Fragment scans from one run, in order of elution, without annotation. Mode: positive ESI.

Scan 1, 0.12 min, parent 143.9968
> [122.0191,72]
> [121.9661,6]
> [120.9807,7]
> [120.0235,40]
> [102.9702,20]
> [102.0128,3]
> [97.0076,13]
> [88.0232,3]
> [84.9598,100]
> [79.0180,6]

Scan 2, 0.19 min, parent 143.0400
> [120.9807,8]
> [120.0235,90]
> [102.9702,21]
> [102.0130,7]
> [97.0076,17]
> [88.0231,22]
> [84.9597,100]
> [79.0180,39]
> [78.9973,3]
> [72.9373,4]
> [70.0129,5]
> [56.9652,5]

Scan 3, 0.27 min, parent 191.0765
> [191.0764,100]
> [174.9977,3]
> [174.0136,6]
> [173.0297,37]
> [128.0191,2]
> [62.9821,11]

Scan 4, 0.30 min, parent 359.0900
> [284.0455,7]
> [214.0058,56]
> [195.0402,6]
> [191.0402,100]
> [148.9279,6]

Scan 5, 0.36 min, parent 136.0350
> [136.0350,33]
> [122.0192,100]
> [113.0189,44]
> [99.0032,15]
> [97.0076,11]
> [89.0221,14]
> [84.9597,5]
> [63.0068,8]

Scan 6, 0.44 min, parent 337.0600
> [337.0556,65]
> [272.8192,8]
> [270.1240,5]
> [242.0354,6]
> [225.0295,6]
> [224.0264,100]
> [219.2437,5]
> [206.0161,78]
> [95.9060,4]
> [56.9652,40]

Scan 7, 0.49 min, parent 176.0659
> [176.0659,100]
> [158.0029,11]
> [153.9982,11]
> [153.9556,35]
> [146.9613,62]
> [135.9453,35]
> [128.9508,59]
> [125.9610,23]
> [125.0026,54]
> [106.9920,17]
> [97.0077,11]
> [88.9684,19]
> [88.0216,10]
> [55.9348,33]

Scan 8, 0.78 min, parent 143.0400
> [143.0399,3]
> [120.9808,7]
> [120.0236,93]
> [102.9703,19]
> [102.0130,7]
> [97.0077,18]
> [88.0232,27]
> [84.9598,100]
> [79.0181,52]
> [78.9973,3]
> [72.9374,4]
> [70.0129,10]
> [56.9653,5]

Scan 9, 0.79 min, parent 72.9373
> [72.9374,100]
> [57.0578,24]
> [56.0580,5]
> [55.9349,12]
> [55.0547,85]

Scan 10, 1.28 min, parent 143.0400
> [143.0396,3]
> [120.9808,8]
> [120.0236,91]
> [113.9635,3]
> [102.9702,19]
> [102.0131,7]
> [97.0076,16]
> [88.0232,23]
> [84.9598,100]
> [79.0180,37]
> [78.9971,4]
> [72.9374,5]
> [70.0129,7]
> [56.9653,4]

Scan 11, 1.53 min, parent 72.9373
> [72.9374,100]
> [57.0578,19]
> [56.0580,4]
> [55.9349,15]
> [55.0547,78]

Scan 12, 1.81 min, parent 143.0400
> [120.9807,6]
> [120.0235,86]
> [113.9636,4]
> [102.9702,19]
> [102.0130,8]
> [97.0076,16]
> [88.0231,20]
> [84.9598,100]
> [79.0180,36]
> [78.9972,4]
> [72.9373,5]
> [70.0128,7]
> [56.9652,5]

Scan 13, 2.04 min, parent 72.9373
> [72.9374,100]
> [57.0577,21]
> [55.9348,11]
> [55.0547,83]

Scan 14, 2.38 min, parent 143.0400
> [120.9808,7]
> [120.0236,84]
> [113.9636,4]
> [102.9702,21]
> [102.0129,7]
> [97.0076,16]
> [88.0231,20]
> [84.9598,100]
> [79.0180,35]
> [78.9971,4]
> [72.9374,5]
> [70.0128,6]
> [56.9653,4]

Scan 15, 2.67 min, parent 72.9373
> [72.9374,97]
> [62.9901,5]
> [61.0108,5]
> [57.0578,20]
> [56.0581,5]
> [55.9349,14]
> [55.0547,100]

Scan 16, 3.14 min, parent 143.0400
> [120.9808,7]
> [120.0236,100]
> [102.9702,17]
> [102.0129,7]
> [97.0076,19]
> [88.0232,30]
> [84.9598,93]
> [79.0180,55]
> [78.9972,4]
> [70.0128,9]
> [56.9653,6]

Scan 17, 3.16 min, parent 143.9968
> [122.0192,100]
> [121.9661,10]
> [120.9808,6]
> [120.0236,48]
> [102.9703,20]
> [102.0130,4]
> [97.0077,16]
> [88.0231,3]
> [84.9598,97]
> [79.0180,5]
> [78.9972,4]

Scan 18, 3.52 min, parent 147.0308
> [142.0255,11]
> [130.0288,8]
> [130.0081,19]
> [128.9508,41]
> [124.0150,100]
> [123.9645,77]
> [123.0230,15]
> [122.0194,25]
> [120.0239,20]
> [105.9541,8]
> [97.0077,50]
> [88.9685,8]
> [88.9528,21]
> [64.9277,13]

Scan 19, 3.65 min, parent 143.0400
> [143.0395,4]
> [120.9807,4]
> [120.0236,100]
> [102.9702,14]
> [102.0130,9]
> [97.0076,21]
> [88.0232,27]
> [84.9598,68]
> [79.0180,49]
> [78.9971,5]
> [70.0128,8]
> [60.9581,3]
> [56.9653,5]

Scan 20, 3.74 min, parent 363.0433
> [363.0443,40]
> [354.0617,5]
> [353.0592,100]
> [335.0485,36]
> [323.0519,11]
> [317.0374,5]
> [254.7649,3]
> [250.9400,4]
> [226.0500,7]
> [208.0393,28]
> [198.0550,5]
> [183.9517,3]
> [180.0449,5]
> [84.9599,4]

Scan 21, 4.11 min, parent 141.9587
> [120.0236,56]
> [118.9679,6]
> [113.9637,6]
> [102.0130,5]
> [100.0242,4]
> [97.0076,9]
> [88.0232,56]
> [79.0180,100]
> [72.9373,6]
> [70.0128,17]
> [60.9581,3]
> [56.9652,7]

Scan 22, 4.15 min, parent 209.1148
> [209.1149,62]
> [186.9652,4]
> [149.0597,3]
> [145.0006,11]
> [143.9967,28]
> [125.9863,12]
> [120.9806,6]
> [102.9702,16]
> [86.9638,3]
> [86.9558,4]
> [85.9632,10]
> [84.9598,100]

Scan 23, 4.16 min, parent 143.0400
> [120.9807,3]
> [120.0235,74]
> [102.9702,8]
> [102.0130,6]
> [97.0076,14]
> [88.0232,49]
> [84.9598,40]
> [79.0180,100]
> [78.9973,3]
> [70.0128,17]
> [60.9580,4]
> [56.9652,9]

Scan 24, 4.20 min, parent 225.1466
> [225.1463,65]
> [184.0040,7]
> [180.0182,9]
> [162.0072,100]
> [160.9871,43]
> [156.9745,8]
> [143.9971,46]
> [137.9713,14]
> [120.0558,8]
> [119.9603,13]
> [101.9497,48]
> [84.9598,73]

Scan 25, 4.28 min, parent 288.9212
> [269.8083,5]
> [248.9013,7]
> [242.9067,18]
> [237.9080,6]
> [220.9352,27]
> [90.9766,100]
> [83.0215,4]
> [72.9548,4]

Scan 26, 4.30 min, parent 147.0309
> [147.0312,7]
> [142.0253,13]
> [128.9509,12]
> [124.0148,100]
> [123.9643,56]
> [123.0228,15]
> [122.0192,24]
> [120.0236,8]
> [105.9540,6]
> [97.0075,25]
> [88.9528,13]
> [78.9971,4]
> [64.9550,4]
> [64.9277,7]

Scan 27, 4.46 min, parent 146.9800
> [142.0254,12]
> [130.0081,4]
> [128.9509,8]
> [124.0148,100]
> [123.9643,55]
> [123.0230,17]
> [122.0191,33]
> [120.0236,7]
> [105.9538,8]
> [97.0076,18]
> [92.0181,3]
> [88.9528,7]
> [64.9551,8]
> [64.9277,7]

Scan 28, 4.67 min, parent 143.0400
> [120.0236,49]
> [102.9702,5]
> [102.0130,4]
> [97.0076,10]
> [88.0232,49]
> [84.9598,24]
> [79.0180,100]
> [70.0129,20]
> [60.9581,4]
> [56.9653,9]

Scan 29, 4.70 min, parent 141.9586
> [120.0236,48]
> [118.9678,6]
> [102.0130,3]
> [97.0076,10]
> [88.0232,55]
> [79.0181,100]
> [70.0129,16]
> [60.9581,5]
> [56.9653,8]

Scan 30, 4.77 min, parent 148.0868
> [148.0867,100]
> [130.9668,20]
> [130.0284,5]
> [130.0079,9]
> [125.9609,19]
> [124.0151,18]
> [121.0290,6]
> [120.0237,23]
> [107.9503,9]
> [106.9630,4]
> [97.0077,40]
> [89.9400,9]
> [88.9528,26]

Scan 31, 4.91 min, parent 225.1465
> [225.1465,100]
> [184.0036,3]
> [179.2127,3]
> [178.9973,6]
> [178.9566,4]
> [162.0074,65]
> [161.9697,4]
> [160.9870,22]
> [143.9974,35]
> [137.9714,16]
> [119.9606,15]
> [102.9703,5]
> [101.9497,31]
> [84.9599,50]

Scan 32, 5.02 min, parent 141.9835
> [122.0193,86]
> [121.9661,10]
> [120.0237,31]
> [102.9703,7]
> [97.0077,12]
> [88.0232,50]
> [84.9598,36]
> [81.0145,3]
> [79.0181,100]
> [78.9973,3]
> [70.0129,17]
> [60.9581,3]
> [56.9653,13]

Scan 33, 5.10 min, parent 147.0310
> [147.0314,8]
> [142.0255,14]
> [130.0291,3]
> [124.0149,100]
> [123.9643,73]
> [123.0227,12]
> [122.0191,21]
> [105.9543,8]
> [97.0073,12]
> [88.9529,3]
> [83.0133,3]
> [64.9550,11]
> [64.9276,11]

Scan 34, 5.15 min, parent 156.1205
> [133.9747,14]
> [133.1044,24]
> [115.9641,43]
> [114.9652,6]
> [113.9637,8]
> [105.0731,100]
> [97.9913,10]
> [93.0367,6]
> [87.0624,5]
> [77.0419,9]
> [74.9378,14]
> [74.0968,5]
> [72.9374,7]
> [56.9653,30]

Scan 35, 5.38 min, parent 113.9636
> [113.9636,7]
> [108.9582,3]
> [100.0242,4]
> [90.9476,16]
> [80.0345,20]
> [72.9373,51]
> [71.9520,3]
> [71.0293,100]
> [62.0241,4]

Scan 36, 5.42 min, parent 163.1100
> [163.1118,26]
> [145.0649,5]
> [141.0508,5]
> [140.9723,4]
> [140.0297,29]
> [139.9820,21]
> [123.0801,6]
> [123.0400,8]
> [118.0347,35]
> [116.9659,8]
> [105.0333,4]
> [100.0243,100]
> [82.0138,16]
> [80.9452,4]

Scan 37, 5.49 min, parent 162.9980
> [140.0297,47]
> [139.9820,26]
> [123.0798,4]
> [123.0401,10]
> [121.9574,5]
> [118.0349,36]
> [116.9663,10]
> [105.0335,20]
> [100.0243,100]
> [82.0137,14]
> [80.9453,6]

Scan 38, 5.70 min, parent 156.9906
> [156.9903,5]
> [133.9745,27]
> [133.1042,23]
> [128.0889,5]
> [115.9640,89]
> [113.9637,6]
> [105.0730,100]
> [97.9913,6]
> [93.0365,10]
> [92.9481,9]
> [87.0625,5]
> [77.0419,12]
> [74.9378,31]
> [56.9652,28]

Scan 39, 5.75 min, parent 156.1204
> [133.9745,16]
> [133.1043,25]
> [128.0889,6]
> [115.9640,45]
> [114.9650,6]
> [113.9637,7]
> [105.0730,100]
> [93.0366,7]
> [92.9481,4]
> [87.0624,5]
> [77.0419,9]
> [74.9378,14]
> [72.9374,8]
> [56.9652,12]

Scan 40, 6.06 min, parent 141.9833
> [120.0235,6]
> [118.9673,8]
> [88.0231,47]
> [79.0180,100]
> [70.0128,19]
> [56.9652,9]

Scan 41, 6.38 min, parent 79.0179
> [79.0213,100]
> [63.9981,76]
> [62.0188,6]
> [61.0110,25]
> [56.9652,4]

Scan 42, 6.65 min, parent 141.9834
> [118.9674,10]
> [88.0232,48]
> [79.0180,100]
> [70.0128,21]
> [56.9653,9]

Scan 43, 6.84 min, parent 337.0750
> [337.0739,100]
> [299.0612,4]
> [250.9383,10]
> [235.8284,2]
> [232.9285,19]
> [214.9173,3]
> [204.9327,2]
> [158.9281,2]
> [141.1526,1]
> [123.0796,1]
> [84.9600,2]
> [80.9478,2]
> [66.0708,1]

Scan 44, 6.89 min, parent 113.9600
> [113.9636,4]
> [100.0243,5]
> [91.0008,3]
> [90.9477,11]
> [80.0345,24]
> [72.9374,27]
> [71.0294,100]
> [62.0241,4]

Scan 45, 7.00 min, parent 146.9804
> [146.9801,10]
> [124.0149,24]
> [123.9644,100]
> [122.0194,3]
> [105.9538,11]
> [83.0129,5]
> [64.9550,4]
> [64.9276,18]

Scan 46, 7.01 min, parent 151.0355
> [129.9791,23]
> [115.9640,26]
> [112.9666,24]
> [112.0180,38]
> [111.9683,49]
> [111.0202,44]
> [100.0141,32]
> [98.0072,47]
> [97.0096,66]
> [89.0020,79]
> [88.0043,100]
> [71.9522,54]
> [70.9582,37]
> [70.9421,26]

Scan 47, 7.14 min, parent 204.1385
> [204.1385,100]
> [189.1147,3]
> [187.0983,2]
> [163.0979,2]
> [154.9904,7]
> [139.9819,2]
> [131.9743,20]
> [121.9570,2]
> [113.9637,45]
> [72.9373,3]

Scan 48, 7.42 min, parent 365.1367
> [365.1355,100]
> [324.1868,4]
> [323.1828,18]
> [318.9261,5]
> [282.9065,4]
> [224.9393,17]
> [223.7807,3]
> [210.9589,3]
> [206.9291,17]
> [188.9173,4]
> [131.9526,3]
> [127.9883,2]

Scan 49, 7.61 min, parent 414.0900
> [414.0930,100]
> [314.3204,7]
> [190.2231,7]
> [90.9764,6]
> [80.9480,8]

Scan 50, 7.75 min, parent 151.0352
> [133.9746,15]
> [117.9595,18]
> [115.9641,26]
> [112.9667,14]
> [112.0179,31]
> [111.9683,19]
> [111.0202,39]
> [101.0112,17]
> [100.0143,22]
> [98.0072,39]
> [97.0096,60]
> [89.0020,83]
> [88.0043,100]
> [70.9582,16]

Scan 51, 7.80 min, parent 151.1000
> [151.0979,4]
> [138.9801,10]
> [134.0711,5]
> [133.9747,14]
> [128.0195,4]
> [124.0868,4]
> [115.9641,24]
> [111.0202,58]
> [110.0713,6]
> [109.0760,3]
> [97.0095,54]
> [88.0043,100]
> [87.0040,7]
> [78.9988,7]

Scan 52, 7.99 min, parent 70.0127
> [53.0027,100]

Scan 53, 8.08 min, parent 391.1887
> [391.1877,100]
> [365.3694,4]
> [297.0670,4]
> [288.2363,4]
> [272.2174,4]
> [149.0233,22]
> [51.0215,3]

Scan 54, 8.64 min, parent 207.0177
> [184.0015,13]
> [165.9910,9]
> [156.9907,10]
> [133.9746,33]
> [116.9726,4]
> [115.9640,100]
> [84.9598,5]

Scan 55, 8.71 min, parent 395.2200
> [354.1960,11]
> [349.1878,46]
> [331.1777,100]
> [313.1652,32]
> [191.0209,11]
> [189.0059,63]
> [187.0264,21]
> [177.0059,31]
> [174.9903,45]
> [173.0104,45]
> [170.9947,19]
> [158.9952,28]
> [116.9720,19]
> [115.9640,27]

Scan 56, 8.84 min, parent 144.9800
> [144.9822,11]
> [121.9662,100]
> [120.9649,3]
> [103.9555,11]
> [62.9295,17]

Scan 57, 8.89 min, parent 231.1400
> [231.1403,90]
> [191.0926,17]
> [190.1101,34]
> [190.0953,31]
> [189.1140,89]
> [172.0879,59]
> [149.0823,100]
> [149.0717,33]
> [148.0871,74]
> [64.8874,12]
> [60.8907,13]
> [50.0333,10]

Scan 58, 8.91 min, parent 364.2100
> [364.2147,20]
> [266.0999,9]
> [265.0969,100]
> [253.0968,8]
> [252.0894,6]
> [251.0815,8]

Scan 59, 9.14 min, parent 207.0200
> [184.0015,12]
> [165.9909,8]
> [156.9907,10]
> [133.9746,33]
> [116.9726,4]
> [115.9640,100]

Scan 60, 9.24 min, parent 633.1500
> [633.1512,100]
> [361.0268,8]
> [359.0656,27]
> [358.0673,29]
> [357.0673,38]
> [356.0699,8]
> [301.0611,21]
> [287.0060,23]
> [225.0621,19]
> [223.0636,16]
> [167.0558,13]
> [93.0543,22]
> [91.0574,71]
> [73.0471,22]

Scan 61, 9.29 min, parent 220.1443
> [220.1439,22]
> [179.9857,15]
> [178.9493,9]
> [178.1338,4]
> [178.0966,7]
> [174.9805,4]
> [173.9443,4]
> [161.0703,4]
> [156.9695,100]
> [155.9335,38]
> [138.9589,32]
> [137.9229,19]
> [113.9638,20]
> [72.9374,12]

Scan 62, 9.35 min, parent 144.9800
> [144.9822,13]
> [121.9661,100]
> [103.9555,11]
> [62.9295,16]

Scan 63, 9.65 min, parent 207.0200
> [184.0014,13]
> [165.9909,8]
> [165.1135,3]
> [156.9907,10]
> [133.9746,34]
> [116.9727,4]
> [115.9640,100]

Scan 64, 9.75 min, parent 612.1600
> [476.8128,5]
> [356.0705,5]
> [355.0689,48]
> [300.0615,8]
> [299.0609,100]
> [297.0830,8]
> [295.0026,4]
> [285.0096,7]
> [283.0305,4]
> [281.0511,15]
> [225.0435,37]
> [223.0631,51]
> [91.0573,21]
> [73.0471,14]

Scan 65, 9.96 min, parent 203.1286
> [203.1310,100]
> [187.0986,6]
> [186.1027,19]
> [163.0981,22]
> [163.0858,8]
> [162.9969,9]
> [162.1029,24]
> [162.0656,9]
> [146.0721,7]
> [145.0761,9]
> [122.0709,6]
> [121.0765,12]
> [121.0432,5]
> [97.9200,6]

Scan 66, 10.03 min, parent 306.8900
> [222.8464,4]
> [201.2183,4]
> [170.0301,14]
> [167.9935,21]
> [90.9767,100]
> [89.8868,4]

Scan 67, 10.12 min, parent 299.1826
> [299.1825,100]
> [258.9419,3]
> [253.1765,4]
> [235.8959,3]
> [162.9982,3]
> [155.9801,2]
> [90.9765,13]
> [70.0514,2]

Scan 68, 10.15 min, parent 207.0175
> [184.0014,12]
> [165.9909,7]
> [165.1135,4]
> [156.9906,11]
> [133.9745,33]
> [116.9724,4]
> [115.9640,100]

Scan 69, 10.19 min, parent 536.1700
> [415.0363,8]
> [359.0284,7]
> [344.9765,11]
> [300.0617,15]
> [299.0611,100]
> [283.0300,5]
> [281.0503,12]
> [239.0947,9]
> [225.0428,6]
> [223.0634,5]
> [167.0554,42]
> [149.0448,18]
> [91.0573,23]
> [73.0470,11]

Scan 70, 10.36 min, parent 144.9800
> [144.9820,12]
> [121.9660,100]
> [103.9554,11]
> [62.9294,18]

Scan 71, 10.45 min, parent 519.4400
> [519.4388,82]
> [353.7827,7]
> [310.0414,6]
> [300.2643,7]
> [177.0546,100]
> [90.9765,7]
> [81.9910,6]
> [64.9775,6]
> [57.0703,9]

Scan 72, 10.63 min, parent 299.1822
> [299.1826,100]
> [253.1779,9]
> [236.8017,2]
> [162.9978,12]
> [95.0601,2]
> [90.9767,11]
> [64.9779,2]

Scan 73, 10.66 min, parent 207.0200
> [184.0015,13]
> [165.9910,7]
> [165.1136,5]
> [156.9907,12]
> [133.9746,35]
> [116.9724,4]
> [115.9640,100]

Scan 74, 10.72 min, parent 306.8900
> [285.0108,4]
> [238.9058,3]
> [193.9403,4]
> [170.0298,24]
> [167.9937,16]
> [101.0089,3]
> [90.9766,100]
> [83.0858,6]
> [62.9822,5]
> [55.0547,4]

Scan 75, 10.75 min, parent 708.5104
> [663.4572,9]
> [607.3914,31]
> [551.3290,34]
> [496.2685,9]
> [495.2647,100]
> [440.2059,8]
> [439.2030,52]
> [408.7701,7]
> [383.1390,28]
> [327.0762,10]
> [283.9234,8]
> [60.9157,6]
> [57.0704,15]

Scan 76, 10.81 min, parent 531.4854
> [531.4862,100]
> [529.0153,4]
> [226.9514,14]
> [167.8033,4]
> [158.9641,15]
> [90.9767,21]
> [64.9778,4]

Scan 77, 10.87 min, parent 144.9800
> [144.9821,13]
> [121.9661,100]
> [103.9555,13]
> [62.9294,18]

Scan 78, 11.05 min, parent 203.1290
> [203.1311,100]
> [187.0988,9]
> [186.1025,27]
> [163.0983,13]
> [163.0859,12]
> [162.1024,25]
> [122.0715,10]
> [121.0760,24]
> [65.9812,5]
> [64.0126,5]

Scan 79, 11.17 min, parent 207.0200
> [184.0014,13]
> [165.9909,7]
> [165.1136,4]
> [156.9906,10]
> [133.9746,33]
> [116.9726,4]
> [115.9640,100]

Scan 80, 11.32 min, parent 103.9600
> [75.1001,100]
> [74.0965,30]
> [60.0809,34]
> [59.0608,45]
> [58.0654,26]

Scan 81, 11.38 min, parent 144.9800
> [144.9821,13]
> [121.9661,100]
> [103.9555,11]
> [62.9294,18]

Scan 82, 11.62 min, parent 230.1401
> [230.1421,100]
> [189.1151,5]
> [165.9628,8]
> [148.0871,18]
> [120.9317,5]
> [119.9569,4]
> [118.9502,4]
> [70.0011,4]

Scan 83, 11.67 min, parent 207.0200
> [184.0014,13]
> [165.9910,7]
> [165.1135,4]
> [156.9906,10]
> [133.9745,33]
> [116.9725,4]
> [115.9640,100]

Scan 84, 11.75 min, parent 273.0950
> [273.0944,100]
> [231.1226,4]
> [230.1398,14]
> [213.1141,3]
> [112.9309,3]
> [58.0380,3]

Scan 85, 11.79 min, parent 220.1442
> [220.1420,100]
> [204.1125,16]
> [179.1298,18]
> [178.1330,28]
> [178.1094,17]
> [178.0965,24]
> [177.1134,17]
> [162.1024,49]
> [161.1072,34]
> [161.0823,15]
> [160.0871,17]
> [156.9695,25]
> [136.0870,20]
> [124.0869,16]

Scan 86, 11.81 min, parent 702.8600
> [362.9262,14]
> [294.9380,4]
> [226.9515,100]
> [158.9640,56]
> [90.9766,49]

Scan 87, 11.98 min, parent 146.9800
> [146.9802,9]
> [124.0149,16]
> [123.9643,100]
> [122.0193,4]
> [105.9537,11]
> [92.0181,3]
> [83.0130,7]
> [64.9551,6]
> [64.9276,17]

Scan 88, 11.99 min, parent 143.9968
> [122.0191,13]
> [121.9660,13]
> [88.0231,30]
> [84.9597,7]
> [79.0180,100]
> [70.0128,27]
> [56.9652,12]

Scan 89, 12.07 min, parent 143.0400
> [120.0235,17]
> [97.0076,4]
> [88.0231,34]
> [84.9597,7]
> [79.0180,100]
> [70.0128,26]
> [60.9580,3]
> [56.9652,10]

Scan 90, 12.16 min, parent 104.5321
> [97.0075,28]
> [90.0196,32]
> [81.0144,46]
> [78.9971,3]
> [72.0091,3]
> [62.9295,11]
> [60.9580,100]
> [60.0810,3]
> [58.0655,55]

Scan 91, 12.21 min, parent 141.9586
> [120.0235,100]
> [118.9677,14]
> [113.9637,6]
> [102.0130,8]
> [97.0076,19]
> [90.9476,3]
> [88.0232,26]
> [79.0180,51]
> [78.9972,5]
> [72.9373,6]
> [70.9581,4]
> [70.0128,8]
> [60.9581,4]
> [56.9652,4]

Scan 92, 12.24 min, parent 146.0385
> [128.9507,82]
> [124.0148,43]
> [123.9645,100]
> [123.0227,9]
> [122.0191,15]
> [120.0237,8]
> [105.9542,15]
> [97.0076,19]
> [88.9685,19]
> [88.9527,7]
> [87.9446,7]
> [70.9581,8]
> [64.9276,14]
> [55.9348,17]

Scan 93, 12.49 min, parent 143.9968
> [122.0192,68]
> [121.9660,7]
> [120.9807,7]
> [120.0235,46]
> [102.9702,19]
> [102.0129,4]
> [97.0076,13]
> [88.0231,9]
> [84.9598,100]
> [79.0180,15]
> [78.9972,3]
> [56.9652,4]

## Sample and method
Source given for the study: food fermentation metagenome
Mass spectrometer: Q Exactive
Preparation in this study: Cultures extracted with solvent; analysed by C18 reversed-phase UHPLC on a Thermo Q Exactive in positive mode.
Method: C18 RP-UHPLC positive, Q Exactive
Dataset: cheese cultures - Jan 2018
